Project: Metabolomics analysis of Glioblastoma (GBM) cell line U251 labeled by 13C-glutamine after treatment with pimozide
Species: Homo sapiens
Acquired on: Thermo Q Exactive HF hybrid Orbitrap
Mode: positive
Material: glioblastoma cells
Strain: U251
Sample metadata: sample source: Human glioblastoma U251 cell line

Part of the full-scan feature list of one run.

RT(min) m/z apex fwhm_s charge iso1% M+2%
6.75 283.093 4.4e5 9 - - -
6.75 255.097 5.6e5 3 1 12 -
6.75 366.095 2.7e5 3 1 13 -
6.76 258.662 2.2e5 3 2 36 -
6.76 225.052 3.7e5 8 - - -
6.77 385.127 5.8e5 2 1 18 -
6.77 311.125 1.5e5 8 - - -
6.77 253.083 1.5e5 8 - - -
6.77 227.068 2.6e5 7 - - -
6.77 239.067 1.8e5 8 - - -
6.77 210.088 1.8e5 8 - - -
6.77 266.055 6.3e5 6 - - -
6.77 213.052 4.0e5 8 - - -
6.77 229.103 3.3e5 6 1 18 -
6.77 147.089 1.5e5 3 - - -
6.78 327.120 4.3e5 9 - - -
6.78 269.078 3.2e5 9 1 13 -
6.78 120.102 2.6e5 9 - - -
6.78 189.052 1.9e5 7 - - -
6.78 341.135 1.8e5 9 - - -
6.78 385.161 2.0e5 9 - - -
6.78 339.119 2.0e5 9 - - -
6.78 798.112 1.8e5 2 - - -
6.79 351.068 3.6e5 3 - - -
6.79 144.982 2.8e5 8 - - -
6.79 598.838 2.0e5 3 - - -
6.79 330.139 3.2e5 3 1 14 -
6.80 114.066 7.2e5 6 1 5 -
6.80 147.076 4.9e5 2 1 7 -
6.80 233.077 2.8e5 4 1 11 -
6.81 262.176 4.1e5 2 1 12 -
6.81 371.112 3.0e5 2 1 18 -
6.81 101.059 2.3e5 3 - - -
6.81 100.075 1.6e5 6 - - -
6.81 300.131 1.1e6 2 1 12 7
6.81 156.042 3.0e5 6 - - -
6.82 226.095 4.6e5 2 1 8 -
6.83 194.966 5.3e5 1 - - -
6.83 178.992 3.3e5 1 - - -
6.83 216.948 2.8e5 1 - - -
6.83 360.750 1.8e5 1 2 38 -
6.83 96.922 1.8e5 2 - - -
6.83 180.105 4.2e5 1 - - -
6.83 210.940 3.6e5 3 - - -
6.83 190.130 2.2e5 1 - - -
6.84 112.895 5.2e5 2 - - -
6.84 232.922 3.2e5 1 - - -
6.84 181.033 2.5e5 1 - - -
6.84 114.893 2.4e5 2 - - -
6.84 275.975 2.0e5 1 - - -
6.84 156.076 1.7e5 2 - - -
6.84 306.860 1.1e6 1 - - -
6.84 208.883 1.1e6 1 - - -
6.84 292.845 1.1e6 1 - - -
6.84 538.813 1.0e6 1 - - -
6.84 207.988 8.8e5 3 - - -
6.84 358.834 8.8e5 1 - - -
6.84 470.826 8.0e5 1 - - -
6.84 456.810 7.8e5 1 - - -
6.84 374.847 7.2e5 1 - - -
6.84 524.797 6.8e5 1 - - -
6.84 552.829 6.6e5 1 - - -
6.84 179.035 6.1e5 1 - - -
6.84 236.915 5.4e5 1 - - -
6.84 620.812 4.8e5 1 - - -
6.84 484.842 4.6e5 1 - - -
6.84 320.876 4.5e5 1 - - -
6.84 388.823 4.2e5 0 - - -
6.84 442.795 3.6e5 1 - - -
6.84 554.785 3.5e5 0 - - -
6.84 472.824 3.5e5 1 - - -
6.84 540.773 3.2e5 0 - - -
6.84 526.796 3.1e5 1 - - -
6.84 402.879 2.9e5 1 - - -
6.84 458.809 2.8e5 1 - - -
6.84 360.832 2.6e5 1 - - -
6.84 554.826 2.2e5 1 - - -
6.84 292.885 2.0e5 1 - - -
6.84 428.819 1.5e5 1 - - -
6.84 508.823 1.1e6 1 - - -
6.84 400.880 9.5e5 1 - - -
6.84 316.919 9.1e5 1 - - -
6.84 440.876 8.8e5 1 - - -
6.84 590.825 8.3e5 1 - - -
6.84 410.847 7.6e5 1 - - -
6.84 426.822 6.2e5 1 - - -
6.84 550.873 6.2e5 1 - - -
6.84 442.835 5.6e5 1 - - -
6.84 606.798 5.2e5 1 - - -
6.84 386.905 5.2e5 1 - - -
6.84 470.866 4.8e5 1 - - -
6.84 524.839 4.7e5 1 - - -
6.84 576.810 4.7e5 1 - - -
6.84 344.858 4.2e5 1 - - -
6.84 398.922 4.1e5 1 - - -
6.84 126.920 4.1e5 1 - - -
6.84 538.855 4.0e5 1 - - -
6.84 482.884 3.6e5 1 - - -
6.84 634.830 3.4e5 1 - - -
6.84 592.782 3.2e5 1 - - -
6.84 540.813 3.1e5 1 - - -
6.84 674.782 3.1e5 1 - - -
6.84 510.823 3.0e5 1 - - -
6.84 688.798 2.9e5 1 - - -
6.84 494.808 2.6e5 1 - - -
6.84 468.906 2.5e5 1 - - -
6.84 702.815 2.4e5 1 - - -
6.84 592.827 2.2e5 1 - - -
6.84 632.871 2.0e5 1 - - -
6.84 604.841 9.0e5 1 - - -
6.84 602.883 8.5e5 1 - - -
6.84 108.948 7.8e5 1 - - -
6.84 466.909 7.7e5 1 - - -
6.84 672.825 5.6e5 1 - - -
6.84 618.855 5.4e5 1 - - -
6.84 139.097 5.3e5 1 - - -
6.84 686.841 4.8e5 1 - - -
6.84 616.897 4.3e5 1 - - -
6.84 163.097 4.1e5 1 - - -
6.84 658.811 3.8e5 1 - - -
6.84 140.081 3.7e5 1 - - -
6.84 328.884 3.6e5 1 - - -
6.84 684.883 3.5e5 1 - - -
6.84 494.849 3.2e5 1 - - -
6.84 536.897 3.1e5 1 - - -
6.84 548.913 3.1e5 1 - - -
6.84 61.395 3.0e5 1 - - -
6.84 606.844 2.7e5 1 - - -
6.84 478.835 2.4e5 1 - - -
6.85 586.910 1.1e6 1 - - -
6.85 656.852 9.3e5 1 - - -
6.85 640.879 9.2e5 1 - - -
6.85 394.873 8.8e5 1 - - -
6.85 382.949 8.1e5 1 - - -
6.85 654.896 7.5e5 1 - - -
6.85 670.869 6.9e5 1 - - -
6.85 127.123 6.8e5 1 - - -
6.85 532.939 6.6e5 1 - - -
6.85 560.836 6.1e5 1 - - -
6.85 600.924 5.9e5 1 - - -
6.85 544.863 5.3e5 1 - - -
6.85 642.836 4.8e5 1 - - -
6.85 738.856 4.0e5 1 - - -
6.85 740.816 3.8e5 1 - - -
6.85 724.841 3.7e5 1 - - -
6.85 722.881 3.5e5 1 - - -
6.85 176.936 3.4e5 1 - - -
6.85 452.931 3.2e5 1 - - -
6.85 576.853 2.8e5 1 - - -
6.85 448.976 2.5e5 1 - - -
6.85 736.898 2.3e5 1 - - -
6.85 464.950 1.6e5 1 - - -
6.85 478.873 1.6e5 1 - - -
6.85 460.902 1.1e6 1 - - -
6.85 570.936 9.9e5 1 - - -
6.85 366.974 9.7e5 1 - - -
6.85 542.906 8.5e5 1 - - -
6.85 378.899 6.8e5 1 - - -
6.85 516.965 6.0e5 1 - - -
6.85 638.921 5.9e5 1 - - -
6.85 624.906 5.6e5 1 - - -
6.85 584.951 5.5e5 1 - - -
6.85 626.864 4.1e5 1 - - -
6.85 668.910 4.0e5 1 - - -
6.85 528.889 3.3e5 1 - - -
6.85 462.860 3.3e5 1 - - -
6.85 610.889 3.2e5 1 - - -
6.85 708.865 3.1e5 1 - - -
6.85 706.907 2.7e5 1 - - -
6.85 476.914 2.3e5 1 - - -
6.85 78.346 1.6e5 1 - - -
6.85 486.975 1.1e6 1 - - -
6.85 540.947 6.8e5 1 - - -
6.85 351.000 6.6e5 1 - - -
6.85 554.962 6.4e5 1 - - -
6.85 444.928 5.7e5 1 - - -
6.85 294.937 5.2e5 1 - - -
6.85 608.934 3.3e5 1 - - -
6.85 362.925 2.7e5 1 - - -
6.85 622.947 2.6e5 1 - - -
6.85 526.932 5.2e5 1 - - -
6.85 500.991 4.8e5 1 - - -
6.85 568.977 3.9e5 1 - - -
6.85 652.936 2.6e5 1 - - -
6.85 433.003 2.6e5 1 - - -
6.85 512.916 2.1e5 1 - - -
6.85 636.963 2.0e5 1 - - -
6.86 61.053 1.9e5 1 - - -
6.86 131.117 1.6e5 0 - - -
6.86 191.125 9.1e5 1 - - -
6.86 178.992 5.2e5 5 - - -
6.86 200.974 2.7e5 2 - - -
6.86 202.191 1.7e5 1 - - -
6.86 218.138 1.8e5 3 - - -
6.87 401.155 3.0e5 3 - - -
6.87 342.004 2.5e5 2 - - -
6.87 260.001 4.8e5 3 - - -
6.87 327.119 2.3e5 3 - - -
6.87 274.017 2.3e5 3 - - -
6.87 152.022 1.1e6 2 - - -
